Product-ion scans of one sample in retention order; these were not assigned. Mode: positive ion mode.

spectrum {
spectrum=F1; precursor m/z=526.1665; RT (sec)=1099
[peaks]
(102.093 4.5)
(124.086 5.0)
(129.123 9.2)
(130.076 4.8)
(141.125 6.4)
(152.080 100.0)
(153.081 5.6)
(159.104 5.2)
(165.084 6.8)
(171.073 4.6)
(176.090 4.9)
(176.144 5.0)
(183.181 4.7)
(194.101 12.4)
(213.053 12.6)
(218.102 4.9)
(222.155 4.4)
(248.122 6.2)
(260.123 6.7)
(264.146 5.7)
(271.075 4.5)
(272.856 4.4)
(278.139 6.3)
(296.153 12.0)
(314.163 51.2)
(416.266 4.9)
(440.687 5.3)
(469.692 4.5)
}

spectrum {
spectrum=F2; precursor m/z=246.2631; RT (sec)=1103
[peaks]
(97.082 52.1)
(102.111 62.1)
(106.104 47.4)
(112.125 41.1)
(120.101 83.2)
(147.084 37.4)
(152.103 43.2)
(153.060 50.5)
(160.195 35.8)
(161.125 41.6)
(163.128 38.4)
(164.148 38.4)
(167.147 52.6)
(216.123 40.5)
(228.163 40.5)
(228.271 100.0)
}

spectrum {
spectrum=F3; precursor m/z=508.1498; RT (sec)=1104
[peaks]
(117.071 8.3)
(123.077 8.8)
(136.090 12.7)
(140.149 9.5)
(152.081 100.0)
(153.079 8.7)
(164.082 8.8)
(166.114 7.8)
(174.086 8.4)
(176.087 20.7)
(177.069 8.2)
(180.070 8.2)
(194.100 16.7)
(202.107 9.7)
(220.123 8.5)
(250.125 10.4)
(260.113 8.4)
(278.132 9.2)
(279.135 10.7)
(296.148 79.5)
(297.139 12.1)
(308.185 12.3)
(312.186 11.6)
(314.160 28.6)
(346.199 8.8)
(347.083 10.5)
(369.278 7.9)
(403.181 9.6)
}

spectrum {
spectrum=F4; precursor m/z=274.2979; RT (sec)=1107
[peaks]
(102.054 5.8)
(102.105 27.4)
(106.104 39.2)
(122.079 6.9)
(123.061 8.0)
(128.087 6.2)
(131.101 5.9)
(136.107 7.3)
(146.043 5.5)
(149.119 6.4)
(163.987 6.2)
(169.114 7.8)
(178.105 6.6)
(182.127 6.3)
(185.126 5.5)
(195.162 5.3)
(211.029 5.7)
(212.272 12.2)
(224.946 8.3)
(230.286 15.8)
(231.291 6.5)
(245.203 5.6)
(254.287 5.3)
(255.863 5.9)
(256.306 100.0)
(257.307 35.3)
}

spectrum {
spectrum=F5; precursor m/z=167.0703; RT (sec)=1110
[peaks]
(124.098 23.1)
(133.035 100.0)
(148.067 21.9)
(149.078 25.7)
(150.083 22.5)
(151.049 93.8)
(152.050 42.4)
(160.110 30.7)
}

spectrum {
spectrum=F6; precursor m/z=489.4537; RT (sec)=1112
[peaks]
(97.043 6.3)
(103.141 6.0)
(143.130 4.7)
(149.118 5.4)
(160.053 4.5)
(162.074 4.4)
(165.191 4.5)
(166.076 5.1)
(189.179 5.5)
(192.061 4.7)
(192.137 4.8)
(197.160 5.1)
(227.103 4.3)
(263.137 4.8)
(270.149 5.1)
(276.133 4.3)
(300.218 6.3)
(331.221 6.6)
(350.173 4.9)
(364.143 6.2)
(367.197 4.6)
(426.409 8.1)
(444.376 6.1)
(444.423 100.0)
(445.423 34.9)
(446.221 4.8)
(446.304 7.8)
(446.425 16.3)
}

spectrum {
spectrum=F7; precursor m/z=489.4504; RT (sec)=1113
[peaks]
(117.105 6.6)
(138.010 6.8)
(138.088 8.1)
(165.158 6.9)
(177.082 6.8)
(179.053 7.2)
(185.088 6.2)
(187.138 6.8)
(192.067 6.2)
(192.140 9.4)
(202.081 6.6)
(205.074 7.8)
(225.139 6.3)
(229.113 11.8)
(231.051 6.2)
(263.123 6.6)
(278.130 11.0)
(343.176 6.8)
(380.187 8.4)
(390.257 6.3)
(415.188 6.3)
(418.235 10.2)
(425.188 9.7)
(444.288 6.7)
(444.423 100.0)
(445.426 37.7)
(446.296 6.9)
(446.414 18.3)
}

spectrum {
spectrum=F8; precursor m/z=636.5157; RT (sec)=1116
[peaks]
(99.132 9.9)
(137.153 7.1)
(145.084 7.0)
(153.063 9.5)
(173.109 7.4)
(174.019 7.0)
(184.109 9.7)
(201.156 15.6)
(206.945 7.8)
(211.212 7.3)
(211.241 16.2)
(231.195 6.9)
(234.939 8.2)
(254.287 17.9)
(255.286 6.8)
(268.151 6.7)
(285.288 8.1)
(324.149 7.2)
(349.250 6.7)
(366.258 7.6)
(399.787 8.2)
(406.244 7.6)
(495.522 100.0)
(496.522 14.6)
(497.527 9.4)
(527.217 7.7)
(588.384 6.7)
(590.407 7.3)
}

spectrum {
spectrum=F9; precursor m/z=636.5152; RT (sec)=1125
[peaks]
(95.100 8.8)
(109.116 11.9)
(117.097 5.6)
(125.042 4.2)
(138.160 4.1)
(201.115 4.4)
(205.120 4.9)
(211.238 8.9)
(212.085 5.0)
(231.131 4.1)
(239.061 4.6)
(249.188 4.6)
(254.302 17.8)
(263.243 4.5)
(285.290 17.9)
(301.160 4.7)
(313.198 4.2)
(335.271 5.4)
(342.180 4.5)
(360.192 4.4)
(377.211 5.2)
(382.118 4.2)
(482.334 4.5)
(495.525 100.0)
(496.524 51.9)
(497.537 6.8)
(587.397 8.6)
(589.386 6.7)
}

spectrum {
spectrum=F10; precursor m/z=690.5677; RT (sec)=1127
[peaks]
(97.117 5.3)
(100.092 6.2)
(107.105 10.6)
(109.123 9.1)
(123.139 9.6)
(151.170 5.4)
(152.083 13.0)
(165.197 5.7)
(196.127 5.6)
(197.129 6.5)
(217.118 5.3)
(220.253 6.5)
(237.260 6.0)
(239.274 13.8)
(251.098 6.4)
(254.129 11.1)
(271.168 6.5)
(282.319 6.0)
(380.010 6.0)
(415.071 6.6)
(430.087 5.4)
(549.580 100.0)
(550.590 17.6)
(551.593 30.6)
(552.600 9.3)
(654.398 5.4)
(670.607 5.9)
(688.438 7.4)
}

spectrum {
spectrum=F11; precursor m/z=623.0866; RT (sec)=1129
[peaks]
(269.982 4.4)
(287.993 4.1)
(289.993 9.1)
(291.986 4.9)
(311.996 4.4)
(330.010 4.2)
(332.008 13.6)
(334.002 4.4)
(352.018 9.7)
(354.014 5.5)
(394.036 23.0)
(414.044 14.8)
(416.042 16.6)
(456.062 22.9)
(458.060 5.3)
(476.074 23.7)
(478.070 34.4)
(479.071 4.4)
(540.094 100.0)
(541.098 12.4)
(558.108 34.9)
(559.109 5.0)
}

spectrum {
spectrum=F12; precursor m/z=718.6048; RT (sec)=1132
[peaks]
(97.120 5.3)
(111.099 5.7)
(136.104 5.0)
(149.169 4.5)
(185.137 4.3)
(197.112 4.1)
(205.193 4.6)
(209.157 6.5)
(211.125 5.3)
(231.025 4.6)
(239.278 5.2)
(247.291 4.1)
(274.096 4.8)
(308.347 5.4)
(310.214 4.9)
(319.152 4.2)
(328.183 5.5)
(329.046 4.2)
(395.311 5.8)
(443.176 4.7)
(464.295 4.4)
(522.306 4.5)
(575.601 50.1)
(576.603 17.3)
(577.617 100.0)
(577.854 4.4)
(578.615 36.8)
(579.619 17.8)
}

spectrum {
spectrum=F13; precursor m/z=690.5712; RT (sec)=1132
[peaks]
(107.106 8.7)
(109.119 5.8)
(133.098 6.0)
(152.084 5.7)
(153.142 6.0)
(173.054 5.1)
(229.116 5.8)
(237.260 16.3)
(238.153 6.0)
(239.282 18.1)
(251.134 5.5)
(270.113 5.5)
(276.151 6.3)
(280.311 7.0)
(282.323 5.7)
(286.176 6.4)
(287.052 6.5)
(296.202 5.3)
(307.202 5.4)
(315.149 5.2)
(354.302 6.5)
(549.582 100.0)
(550.584 23.4)
(551.598 65.0)
(552.593 25.0)
(590.171 5.2)
(611.216 6.0)
(626.485 5.2)
}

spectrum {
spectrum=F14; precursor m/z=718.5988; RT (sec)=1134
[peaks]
(95.103 6.4)
(109.120 5.3)
(111.129 4.7)
(123.136 4.0)
(135.142 6.2)
(152.080 2.8)
(164.033 2.9)
(173.119 3.7)
(175.145 3.3)
(237.260 7.4)
(239.278 4.2)
(265.294 11.3)
(267.317 3.2)
(276.102 3.1)
(280.305 4.9)
(308.343 6.3)
(313.324 4.9)
(321.336 4.5)
(339.342 4.7)
(385.293 2.9)
(399.273 2.9)
(455.316 2.8)
(575.598 38.9)
(576.599 17.7)
(577.616 100.0)
(578.616 31.7)
(579.625 11.0)
(585.351 3.1)
}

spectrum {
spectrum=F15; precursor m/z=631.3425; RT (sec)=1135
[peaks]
(133.127 6.8)
(141.039 6.8)
(175.068 6.6)
(187.106 6.7)
(207.180 9.8)
(209.113 9.4)
(239.114 8.2)
(242.028 8.4)
(283.143 6.7)
(305.200 8.2)
(317.074 7.0)
(319.241 7.8)
(340.242 6.8)
(423.259 6.7)
(441.395 7.7)
(476.213 7.4)
(495.522 6.7)
(552.326 8.4)
(568.372 13.3)
(583.359 20.4)
(584.337 10.1)
(584.378 19.4)
(585.374 100.0)
(586.374 32.6)
(587.381 33.2)
(588.391 9.1)
(615.386 6.7)
(628.409 14.0)
}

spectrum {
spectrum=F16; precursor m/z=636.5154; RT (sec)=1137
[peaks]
(95.101 7.2)
(109.116 3.4)
(111.133 3.0)
(113.149 2.8)
(137.154 3.2)
(193.232 2.5)
(211.239 11.9)
(212.244 2.8)
(228.112 2.1)
(254.289 11.6)
(277.196 2.0)
(285.291 8.7)
(322.107 2.2)
(495.522 100.0)
(496.524 45.3)
(497.532 5.5)
(514.272 2.2)
(587.384 3.4)
(588.388 2.1)
}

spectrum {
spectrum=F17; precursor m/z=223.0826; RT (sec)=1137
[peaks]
(132.100 21.6)
(162.100 23.8)
(163.001 27.7)
(169.064 23.2)
(175.006 24.1)
(191.031 61.6)
(207.067 99.1)
(209.048 100.0)
(215.066 29.3)
}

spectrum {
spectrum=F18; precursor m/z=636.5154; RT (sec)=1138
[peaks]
(109.119 4.5)
(123.139 4.1)
(211.240 18.6)
(254.291 8.3)
(255.301 3.8)
(285.299 6.0)
(286.286 4.1)
(408.326 2.9)
(495.333 2.0)
(495.524 100.0)
(496.529 38.5)
(497.529 8.2)
}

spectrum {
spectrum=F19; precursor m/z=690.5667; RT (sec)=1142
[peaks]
(95.104 4.7)
(97.029 4.1)
(97.082 8.1)
(97.118 6.8)
(98.998 4.3)
(113.079 4.3)
(123.137 8.1)
(165.123 4.5)
(209.108 4.2)
(211.237 7.3)
(215.117 5.9)
(237.260 8.3)
(239.276 9.9)
(254.144 5.4)
(257.024 6.3)
(280.315 7.8)
(282.328 9.0)
(307.230 4.3)
(309.271 4.3)
(319.349 5.3)
(324.827 4.2)
(327.073 4.3)
(359.148 4.4)
(547.562 5.0)
(549.578 100.0)
(550.584 45.2)
(551.589 59.3)
(552.594 12.3)
}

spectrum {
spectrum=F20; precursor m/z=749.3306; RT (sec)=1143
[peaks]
(103.139 17.6)
(120.105 22.7)
(149.080 23.1)
(158.048 22.0)
(192.180 18.9)
(223.170 17.8)
(266.121 18.9)
(278.157 20.9)
(287.139 18.0)
(292.180 22.4)
(304.144 20.4)
(353.218 22.2)
(358.160 20.9)
(391.315 19.1)
(398.291 18.9)
(400.127 19.6)
(403.307 21.6)
(425.253 19.6)
(463.272 20.0)
(495.531 22.2)
(496.265 20.2)
(507.403 25.8)
(541.379 18.5)
(572.347 19.3)
(604.650 41.6)
(659.376 100.0)
(660.378 34.0)
(703.375 61.8)
}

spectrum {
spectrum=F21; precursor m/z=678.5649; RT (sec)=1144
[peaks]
(97.049 7.8)
(109.119 12.0)
(123.136 15.8)
(134.115 7.7)
(152.080 7.1)
(165.158 7.0)
(173.108 6.4)
(211.070 12.6)
(215.081 6.3)
(225.257 8.5)
(231.151 6.6)
(236.135 10.4)
(239.276 8.5)
(263.205 9.9)
(275.223 7.6)
(299.310 7.0)
(333.217 8.8)
(348.110 6.5)
(367.226 7.1)
(512.340 6.6)
(535.560 27.9)
(536.565 13.2)
(537.576 100.0)
(538.588 36.6)
(546.208 7.1)
(635.381 9.4)
(675.379 6.4)
(677.004 6.8)
}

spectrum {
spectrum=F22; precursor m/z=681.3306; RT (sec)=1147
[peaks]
(97.115 12.7)
(113.145 12.7)
(123.140 13.0)
(125.090 9.6)
(151.170 11.8)
(156.102 9.8)
(164.043 22.7)
(173.114 11.6)
(237.145 10.1)
(238.146 13.5)
(263.043 11.0)
(333.216 12.4)
(383.200 10.5)
(387.250 14.4)
(426.213 9.4)
(478.165 10.4)
(521.543 17.8)
(537.581 100.0)
(538.583 52.0)
(539.579 11.7)
(543.524 21.6)
(545.363 11.1)
(589.357 9.8)
(591.378 87.3)
(592.385 13.1)
(607.382 10.0)
(635.365 36.4)
(679.566 12.9)
}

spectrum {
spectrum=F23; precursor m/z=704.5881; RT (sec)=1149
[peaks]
(97.119 4.9)
(111.136 10.5)
(121.116 6.7)
(135.098 5.9)
(177.114 4.8)
(181.092 5.7)
(191.215 4.9)
(195.151 6.3)
(219.156 4.8)
(219.245 5.0)
(283.086 5.0)
(293.172 5.3)
(296.132 7.1)
(321.305 5.4)
(325.323 6.2)
(327.330 6.1)
(340.347 4.8)
(356.121 4.9)
(361.226 4.9)
(407.104 5.5)
(410.156 4.7)
(433.358 5.3)
(481.060 4.8)
(507.400 5.0)
(561.587 5.1)
(563.597 100.0)
(564.602 30.1)
(565.611 18.1)
}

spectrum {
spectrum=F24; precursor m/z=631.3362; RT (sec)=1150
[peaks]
(109.116 3.4)
(159.048 3.6)
(207.180 4.1)
(305.153 3.4)
(319.284 4.1)
(357.208 4.9)
(361.298 5.2)
(387.254 5.2)
(404.205 5.2)
(406.214 3.6)
(446.341 3.4)
(539.369 4.2)
(541.381 5.0)
(565.340 6.6)
(567.354 5.7)
(568.361 8.8)
(582.367 7.6)
(583.357 100.0)
(584.367 31.6)
(585.372 97.3)
(585.629 4.1)
(586.372 41.0)
(587.386 27.1)
(588.384 10.8)
(590.437 3.6)
(593.357 3.8)
(611.362 4.5)
(613.366 4.3)
}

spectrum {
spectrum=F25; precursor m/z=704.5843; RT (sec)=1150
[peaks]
(97.117 4.6)
(109.117 6.1)
(115.096 5.1)
(123.137 7.1)
(125.042 6.7)
(149.155 9.2)
(152.105 5.1)
(178.147 5.0)
(184.165 4.4)
(197.169 4.9)
(235.281 4.0)
(237.257 9.1)
(251.271 4.0)
(294.207 4.3)
(294.330 4.1)
(297.249 4.1)
(300.085 4.6)
(337.290 4.4)
(355.339 12.2)
(359.263 4.3)
(397.220 4.3)
(403.250 4.0)
(561.577 10.7)
(563.598 100.0)
(564.513 4.4)
(564.593 25.1)
(566.624 4.9)
(569.160 4.6)
}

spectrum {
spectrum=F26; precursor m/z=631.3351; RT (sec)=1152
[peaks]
(223.225 2.7)
(232.078 2.6)
(245.158 2.5)
(276.123 3.4)
(277.154 2.6)
(303.170 3.2)
(357.198 6.0)
(361.194 2.9)
(389.179 3.7)
(415.226 2.6)
(417.199 2.8)
(495.517 3.1)
(539.360 3.1)
(543.355 3.2)
(565.347 9.3)
(566.349 4.2)
(567.357 9.0)
(568.372 5.4)
(569.368 5.4)
(582.356 4.1)
(583.358 62.7)
(584.360 25.7)
(585.374 100.0)
(586.379 42.1)
(587.382 30.2)
(588.388 9.8)
(595.346 2.6)
(611.367 2.6)
}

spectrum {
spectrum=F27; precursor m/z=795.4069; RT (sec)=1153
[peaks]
(96.063 41.1)
(102.074 54.9)
(120.104 43.8)
(132.058 39.3)
(164.120 47.3)
(173.112 66.5)
(209.152 39.7)
(209.180 41.1)
(227.140 39.3)
(236.107 38.4)
(259.180 46.4)
(261.180 43.8)
(287.190 88.4)
(287.283 37.9)
(288.200 39.3)
(305.997 49.1)
(329.212 42.9)
(339.156 39.3)
(395.223 38.8)
(459.348 42.4)
(551.374 42.4)
(576.443 39.7)
(656.367 42.9)
(659.568 55.3)
(705.430 46.0)
(705.476 100.0)
(706.475 81.7)
(749.452 48.2)
}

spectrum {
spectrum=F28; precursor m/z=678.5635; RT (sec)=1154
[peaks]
(99.101 7.8)
(119.134 8.2)
(125.078 8.3)
(160.068 8.0)
(173.112 17.0)
(186.017 8.6)
(225.244 8.3)
(226.261 8.2)
(239.159 11.8)
(239.275 27.2)
(268.312 9.0)
(271.175 9.9)
(287.201 17.9)
(302.354 8.7)
(315.004 9.2)
(339.292 11.0)
(398.231 8.1)
(421.305 12.7)
(423.361 8.6)
(535.570 39.7)
(536.584 10.2)
(537.574 100.0)
(538.584 26.0)
(549.478 10.1)
(591.370 11.0)
(602.378 8.0)
(675.491 10.6)
(678.572 7.9)
}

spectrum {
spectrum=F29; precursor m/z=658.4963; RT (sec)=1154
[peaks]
(107.101 3.9)
(120.020 3.7)
(120.984 8.0)
(121.120 4.7)
(125.077 4.3)
(131.056 3.8)
(144.112 3.7)
(153.081 4.4)
(163.175 3.8)
(164.034 21.6)
(193.215 4.3)
(200.096 4.0)
(211.069 4.3)
(211.238 8.8)
(281.174 5.2)
(293.235 4.5)
(366.120 3.8)
(369.077 3.9)
(385.253 4.6)
(387.255 6.0)
(495.519 29.0)
(496.536 5.4)
(517.512 13.5)
(518.514 10.0)
(521.542 100.0)
(592.336 3.8)
(615.495 6.6)
(656.415 5.8)
}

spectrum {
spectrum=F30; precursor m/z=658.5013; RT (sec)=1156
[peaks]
(97.084 4.3)
(105.090 4.3)
(106.110 4.5)
(107.104 4.4)
(111.099 5.0)
(120.987 16.7)
(146.020 4.4)
(163.107 4.3)
(164.035 11.7)
(211.240 8.7)
(217.145 4.8)
(219.246 5.1)
(237.259 7.0)
(254.290 4.9)
(285.286 4.5)
(311.311 5.6)
(386.211 4.3)
(387.175 4.7)
(417.178 4.3)
(495.521 18.1)
(496.521 8.4)
(517.510 5.3)
(521.540 100.0)
(599.346 4.9)
(612.416 4.8)
(615.495 14.2)
(656.357 6.0)
(656.413 6.0)
}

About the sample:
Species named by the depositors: Colostethus panamansis
Mass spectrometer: maXis
Setting: dorsal skin
Extract: ethyl acetate
Medium: R2A broth
Project: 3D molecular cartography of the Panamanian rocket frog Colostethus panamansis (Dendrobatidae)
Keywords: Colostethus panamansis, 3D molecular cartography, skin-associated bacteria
